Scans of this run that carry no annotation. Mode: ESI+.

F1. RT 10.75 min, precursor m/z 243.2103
{"peak_mz": [119.109, 121.036, 123.135, 131.084, 133.083, 135.045, 143.000, 145.066, 147.127, 149.169, 159.017, 161.077, 173.177, 175.091, 187.173, 201.122, 215.176, 225.061],
 "height": [10, 13, 6, 47, 14, 27, 7, 40, 24, 11, 59, 58, 92, 8, 100, 58, 30, 19]}

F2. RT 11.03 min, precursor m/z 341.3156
{"peak_mz": [105.033, 128.953, 141.052, 149.059, 166.843, 171.049, 177.091, 191.107, 219.101, 234.918, 323.211, 339.209],
 "height": [24, 82, 10, 31, 11, 11, 22, 42, 100, 27, 16, 28]}

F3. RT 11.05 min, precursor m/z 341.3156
{"peak_mz": [114.023, 128.073, 148.972, 182.224, 194.153, 196.032, 219.058, 267.225, 269.178, 270.130, 278.242, 281.278, 293.215, 294.238, 295.204, 323.338, 324.282, 325.066],
 "height": [11, 18, 13, 17, 10, 22, 100, 20, 14, 10, 48, 10, 31, 25, 9, 67, 99, 12]}

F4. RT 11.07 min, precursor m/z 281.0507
{"peak_mz": [95.087, 123.157, 153.047, 163.118, 183.014, 203.237, 207.202, 217.258, 221.176, 223.220, 235.200, 239.193, 245.296, 246.205, 263.219, 264.255],
 "height": [4, 6, 5, 5, 4, 4, 6, 6, 7, 5, 9, 5, 42, 36, 98, 100]}

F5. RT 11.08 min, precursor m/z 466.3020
{"peak_mz": [235.119, 236.128, 253.128, 291.194, 320.180, 337.188, 375.251],
 "height": [8, 6, 6, 100, 5, 11, 34]}

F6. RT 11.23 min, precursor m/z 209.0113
{"peak_mz": [103.054, 105.033, 131.049, 181.101, 191.085],
 "height": [8, 15, 100, 6, 7]}

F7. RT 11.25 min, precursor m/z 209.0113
{"peak_mz": [121.041, 123.068, 131.148, 135.117, 137.083, 148.892, 151.181, 165.114, 167.083, 191.187, 192.118, 193.089, 194.942],
 "height": [8, 8, 8, 9, 7, 7, 4, 4, 16, 100, 13, 6, 5]}

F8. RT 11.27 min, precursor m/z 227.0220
{"peak_mz": [95.078, 125.065, 139.112, 167.123, 168.163, 169.165, 181.068, 191.171, 209.211, 211.154],
 "height": [4, 9, 7, 10, 4, 13, 29, 25, 100, 6]}

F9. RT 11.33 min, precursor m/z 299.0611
{"peak_mz": [99.042, 197.133, 199.114, 211.031, 215.227, 221.141, 227.223, 241.088, 243.235, 249.155, 253.255, 257.129, 263.320, 267.193, 269.280, 281.148, 282.239, 283.032],
 "height": [6, 6, 51, 15, 20, 8, 24, 8, 10, 7, 43, 6, 21, 11, 8, 81, 51, 100]}

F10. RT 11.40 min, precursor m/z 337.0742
{"peak_mz": [95.049, 97.123, 144.040, 163.017, 319.261, 337.074],
 "height": [5, 4, 5, 8, 7, 100]}

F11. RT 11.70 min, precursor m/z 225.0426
{"peak_mz": [105.059, 109.051, 123.079, 125.067, 137.092, 140.992, 151.142, 155.119, 169.198, 179.095, 181.084, 183.003, 189.062, 190.177, 197.144, 207.069, 208.097, 208.940],
 "height": [45, 7, 13, 5, 4, 5, 10, 6, 9, 22, 8, 5, 14, 8, 6, 100, 21, 39]}

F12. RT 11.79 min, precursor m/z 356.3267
{"peak_mz": [103.949, 184.071, 209.201, 231.047, 235.155, 267.129, 268.075, 286.103, 299.179, 300.222, 310.302, 311.361, 318.331, 331.051, 338.370, 339.227, 340.225, 341.157],
 "height": [14, 13, 26, 14, 17, 30, 34, 16, 15, 20, 18, 40, 24, 15, 100, 30, 17, 17]}

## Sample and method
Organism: Homo sapiens
Acquired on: LTQ Orbitrap Velos
Treatment: icMERS-CoV infection
Time: 7 hours
Method: lipidomics, positive mode
Material: Calu-3 2B4 cells
Dataset: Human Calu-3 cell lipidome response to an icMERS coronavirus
